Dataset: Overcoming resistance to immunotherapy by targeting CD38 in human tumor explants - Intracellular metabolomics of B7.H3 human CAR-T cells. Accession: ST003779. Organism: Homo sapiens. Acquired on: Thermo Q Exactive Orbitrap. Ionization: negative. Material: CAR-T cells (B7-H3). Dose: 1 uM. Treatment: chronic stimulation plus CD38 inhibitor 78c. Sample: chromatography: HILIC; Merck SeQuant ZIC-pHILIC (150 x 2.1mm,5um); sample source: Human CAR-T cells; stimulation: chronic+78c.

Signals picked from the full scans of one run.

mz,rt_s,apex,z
134.894,534,2.0e6,-
337.058,536,1.3e7,1
365.053,536,1.2e7,1
309.063,536,5.6e6,1
353.053,536,4.7e6,-
364.057,536,3.4e6,-
335.042,536,2.8e6,-
171.006,537,1.2e7,1
318.096,537,8.6e6,1
336.062,537,3.4e6,-
197.022,537,3.0e6,1
165.033,537,2.4e6,-
165.046,537,2.4e6,-
256.095,538,3.9e6,1
422.143,538,2.7e6,1
197.808,538,2.0e6,-
222.999,538,2.0e6,-
195.810,538,1.7e6,-
339.074,539,2.2e8,1
338.077,539,5.3e7,-
331.088,539,3.2e6,1
94.980,540,1.8e7,-
353.070,540,3.4e6,1
187.022,540,2.3e6,-
130.051,540,1.8e6,-
346.991,545,2.7e6,1
343.042,546,2.0e6,1
346.056,552,2.2e6,1
145.062,557,1.8e7,1
115.003,557,3.2e6,-
165.019,557,3.2e6,1
101.024,557,3.0e6,-
662.103,559,3.7e6,1
119.035,559,2.0e6,1
540.053,559,1.8e6,1
195.051,559,1.4e6,1
128.035,560,1.6e6,1
367.052,562,1.0e7,1
124.007,563,5.4e7,1
358.046,564,3.6e6,-
375.037,564,3.2e6,1
300.039,564,2.7e6,1
271.003,564,2.3e6,1
175.016,564,1.7e6,-
359.042,566,1.4e7,1
317.032,566,3.8e6,1
278.998,566,2.4e6,1
175.024,567,2.6e8,1
351.057,567,7.2e6,1
115.003,567,7.0e6,1
174.017,567,5.7e6,-
131.046,567,3.1e6,1
341.109,567,3.0e6,1
421.096,569,3.3e6,1
114.019,570,2.9e6,1
186.004,571,1.0e7,1
362.036,571,4.4e6,1
161.045,572,1.4e6,1
261.072,574,3.8e6,1
94.980,577,1.7e7,-
273.025,579,3.9e6,1
243.014,581,6.8e6,1
306.076,583,9.3e6,1
309.080,583,2.2e6,1
214.048,588,1.4e7,1
319.078,590,2.8e6,1
94.980,591,1.8e7,-
128.035,591,1.5e7,1
152.059,591,7.3e6,-
315.081,591,3.4e6,1
146.046,592,1.2e8,1
174.040,592,2.3e7,1
102.056,592,6.2e6,1
96.969,592,4.6e6,-
182.058,592,4.6e6,1
168.028,592,3.5e6,1
244.059,592,3.0e6,1
94.980,595,1.8e7,-
132.030,601,2.5e7,1
137.040,601,7.7e6,-
75.009,604,2.9e6,-
94.980,605,1.8e7,-
435.078,605,5.1e6,1
171.006,606,1.8e7,1
160.025,606,2.1e6,1
363.033,606,2.0e6,1
426.022,607,4.1e6,1
337.106,608,3.0e6,1
277.056,610,6.3e6,1
268.030,614,1.9e6,-
164.056,615,3.4e7,1
89.024,615,1.7e6,-
186.038,615,1.7e6,1
390.981,615,1.6e6,-
364.069,617,2.1e6,1
117.019,618,3.0e6,1
87.009,620,7.6e6,-
606.074,620,4.3e6,-
117.019,621,2.3e6,-
111.009,622,4.5e6,-
129.019,625,3.1e7,1
111.008,627,6.1e6,-
130.022,628,1.9e6,-
152.980,629,1.7e6,1
147.030,630,4.6e7,1
409.043,630,4.1e7,1
391.032,630,3.2e7,1
390.036,630,7.9e6,-
419.068,630,5.4e6,1
165.040,630,4.1e6,1
423.039,630,1.5e6,-
191.019,632,7.3e7,1
129.019,632,3.8e7,1
209.030,632,1.8e7,1
87.009,632,1.4e7,1
383.047,632,1.3e7,1
408.047,632,1.1e7,-
101.024,632,1.0e7,1
111.009,632,7.0e6,1
294.993,632,2.1e6,-
427.053,633,1.5e7,1
401.057,633,1.2e7,1
407.027,633,4.2e6,1
426.057,633,3.8e6,-
85.029,633,2.6e6,1
94.980,634,2.0e7,-
99.009,634,3.8e6,1
425.038,634,2.7e6,1
163.025,634,2.2e6,1
207.014,634,1.9e6,1
247.030,636,1.7e6,-
140.012,637,1.7e6,-
99.009,639,3.7e6,-
372.971,641,1.5e6,-
111.009,643,3.0e6,-
103.004,644,2.1e6,-
94.980,646,1.9e7,-
105.019,648,1.1e7,-
172.025,648,2.3e6,1
128.035,649,5.2e6,1
177.004,650,2.3e6,1
333.059,650,1.7e6,1
337.089,652,1.9e6,1
179.056,654,2.2e7,1
133.014,654,1.6e7,1
105.019,654,1.5e7,1
96.969,654,5.0e6,-
365.053,654,3.9e6,1
363.068,654,2.3e6,1
115.003,655,2.0e6,1
243.062,655,1.8e6,1
236.988,655,1.5e6,-
505.988,656,2.2e7,1
345.057,656,5.3e6,1
273.072,656,4.2e6,1
527.955,657,3.6e6,1
263.475,657,2.5e6,2
426.022,657,2.1e6,1
319.030,662,1.8e6,1
245.030,662,1.6e6,1
75.009,664,1.6e6,-
407.027,667,2.0e6,1
393.011,669,3.3e6,-
565.048,670,3.1e6,-
379.032,671,1.5e6,1
76.970,671,1.4e6,-
423.022,672,2.2e8,1
422.026,672,5.3e7,-
207.014,672,4.4e7,1
135.030,674,2.0e8,1
437.018,674,3.0e6,1
228.996,674,1.9e6,1
459.000,674,1.6e6,1
351.037,675,2.4e6,1
310.988,676,4.1e6,1
415.036,676,2.6e6,-
94.980,677,2.1e7,-
156.030,677,1.7e6,-
239.003,679,1.9e6,-
388.965,684,3.3e6,1
136.033,689,5.2e6,-
204.999,695,1.5e6,1
94.980,696,1.8e7,-
118.998,698,8.0e6,1
300.949,698,1.5e6,-
149.009,699,1.9e6,1
201.004,701,2.7e6,1
205.035,708,2.3e6,1
88.988,710,5.0e6,-
313.004,711,2.3e7,1
390.981,711,7.8e6,1
165.040,711,7.5e6,1
312.007,711,5.3e6,-
209.030,711,4.5e6,1
362.084,711,2.1e6,1
389.985,711,2.0e6,-
110.970,716,1.5e6,-
88.988,718,8.3e7,1
94.980,718,1.9e7,-
307.011,718,2.2e6,1
365.930,719,2.0e6,-
132.995,719,2.0e6,-
88.988,721,9.4e7,1
210.972,721,1.9e7,1
220.939,721,1.5e7,1
298.916,721,7.8e6,-
148.955,721,4.0e6,1
282.957,721,2.6e6,1
482.961,721,2.3e6,1
376.894,721,1.8e6,1
269.942,722,3.0e6,-
288.949,723,4.0e7,-
270.939,723,1.2e7,-
287.953,723,1.0e7,-
209.976,723,4.8e6,-
289.949,723,4.4e6,1
200.965,723,3.5e6,1
110.970,723,2.0e6,-
366.927,724,8.6e6,1
348.916,724,3.4e6,-
290.946,724,2.7e6,-
198.954,724,2.4e6,-
94.980,728,1.9e7,1
96.960,731,8.2e6,-
252.914,732,3.3e6,-
96.960,733,1.0e7,-
194.927,733,3.0e6,-
138.970,733,2.7e6,-
216.909,733,1.5e6,-
372.971,736,1.4e7,1
371.974,736,3.5e6,-
173.009,736,3.1e6,1
294.993,737,8.3e6,1
129.019,737,2.2e6,-
293.997,737,2.0e6,-
450.948,737,1.5e6,1
191.019,739,8.2e7,1
111.009,739,5.3e6,1
94.980,749,1.7e7,1
321.046,750,2.0e6,1
94.980,756,1.6e7,-
317.062,756,1.7e6,1
175.025,761,1.5e6,1
319.031,767,2.2e6,1
194.906,767,2.0e6,-
94.980,779,1.6e7,-
94.981,783,1.4e7,-
116.983,788,2.2e7,-
94.980,804,1.5e7,-
189.004,804,1.0e7,1
94.980,809,1.5e7,-
347.026,813,5.9e6,1
142.998,813,1.8e6,1
140.983,814,2.1e6,1
94.980,818,1.5e7,-
302.052,824,2.5e6,1
320.062,825,6.8e6,1
127.003,825,3.7e6,1
94.980,845,1.6e7,-
232.924,845,1.6e6,-
173.104,846,9.5e6,1
172.958,846,7.6e6,-
154.947,846,2.3e6,-
131.082,846,1.6e6,1
183.112,847,3.6e6,-
196.976,878,1.9e6,1
272.883,883,6.3e6,-
195.906,883,2.4e6,1
116.928,883,1.5e6,-
194.906,884,1.4e7,-
94.980,903,1.5e7,-
94.980,989,2.3e7,-
94.980,1036,1.3e7,-
100.985,1043,1.8e6,-
100.985,1049,6.9e6,-
100.985,1055,2.8e7,-
144.975,1055,3.6e6,-
96.988,1057,3.7e6,-
144.975,1061,7.8e6,-
80.011,1062,8.5e6,-
80.012,1065,9.5e6,1
272.921,1065,6.5e6,-
402.872,1065,4.1e6,-
696.773,1065,2.6e6,-
190.955,1065,1.7e6,-
162.954,1065,1.5e6,-
140.978,1067,2.2e7,-
930.691,1067,2.1e7,-
144.975,1067,1.1e7,1
202.952,1067,1.1e7,-
314.899,1067,8.4e6,-
453.849,1067,8.3e6,-
96.988,1067,7.0e6,-
908.708,1067,6.3e6,1
652.790,1067,5.5e6,1
484.850,1067,4.5e6,-
348.887,1067,4.2e6,-
707.772,1067,1.8e6,-
749.764,1067,1.6e6,-
825.395,1067,1.5e6,-
866.721,1067,1.5e6,-
817.400,1067,1.5e6,-
824.727,1068,4.1e7,1
559.814,1068,2.2e7,1
791.742,1068,1.2e7,1
579.810,1068,1.1e7,1
229.935,1068,6.0e6,-
666.281,1068,4.9e6,2
754.085,1068,4.3e6,-
508.834,1068,1.9e6,-
878.212,1068,1.8e6,2
845.227,1068,1.7e6,-
400.895,1068,1.6e6,-
268.924,1069,1.0e8,1
100.985,1069,5.9e7,-
718.762,1069,2.9e7,1
665.779,1069,2.8e7,1
163.963,1069,3.8e6,-
296.907,1069,2.2e6,-
162.967,1069,2.1e6,-
400.867,1070,2.4e8,1
334.896,1070,2.0e8,1
294.903,1070,1.3e8,-
367.882,1070,8.8e7,1
188.939,1070,7.3e7,-
612.798,1070,6.4e7,1
506.831,1070,5.2e7,-
166.957,1070,3.0e7,1
312.914,1070,2.7e7,1
685.777,1070,2.3e7,1
771.746,1070,1.5e7,1
844.725,1070,9.4e6,-
401.369,1070,8.3e6,-
348.387,1070,8.3e6,-
877.710,1070,7.4e6,1
897.706,1070,7.1e6,1
526.827,1070,5.8e6,-
654.788,1070,5.6e6,-
802.739,1070,5.0e6,-
441.863,1070,4.7e6,-
613.299,1070,4.4e6,-
719.264,1070,4.4e6,2
686.279,1070,4.4e6,2
683.442,1070,4.3e6,-
860.050,1070,4.0e6,-
560.316,1070,3.2e6,2
442.864,1070,3.0e6,-
164.964,1070,2.7e6,-
277.924,1070,2.0e6,-
295.405,1070,1.8e6,-
760.755,1070,1.8e6,-
931.192,1070,1.8e6,2
228.922,1070,1.6e6,-
983.674,1071,3.7e6,1
873.381,1071,3.5e6,-
739.260,1071,3.2e6,2
944.025,1071,1.9e6,-
789.741,1071,1.4e6,3
789.406,1073,4.9e6,-
950.689,1073,4.0e6,1
895.370,1073,3.8e6,-
864.720,1073,3.5e6,-
970.685,1073,2.9e6,-
772.248,1073,2.8e6,-
825.228,1073,2.2e6,-
813.737,1073,1.8e6,-
825.062,1073,1.7e6,-
803.071,1073,1.5e6,-
162.960,1075,2.7e8,-
228.931,1075,2.6e8,-
440.860,1075,9.7e7,-
347.885,1075,8.9e7,-
122.967,1075,6.7e7,-
546.823,1075,3.8e7,1
632.794,1075,2.4e7,1
206.949,1075,2.0e7,-
738.758,1075,2.0e7,-
94.980,1075,1.0e7,-
368.383,1075,6.9e6,-
480.852,1075,6.0e6,-
145.983,1075,5.1e6,-
295.906,1075,4.7e6,-
732.093,1075,4.6e6,-
838.060,1075,4.3e6,-
767.416,1075,4.2e6,-
758.756,1075,3.8e6,-
633.295,1075,3.6e6,2
507.835,1075,3.4e6,-
792.244,1075,2.5e6,-
134.973,1075,2.2e6,-
898.208,1075,2.0e6,-
400.840,1075,1.7e6,-
334.875,1075,1.6e6,-
873.714,1075,1.5e6,-
156.955,1075,1.5e6,-
845.727,1075,1.5e6,-
124.001,1075,1.4e6,-
184.968,1076,2.4e7,-
246.942,1076,3.7e6,-
189.942,1076,1.8e6,-
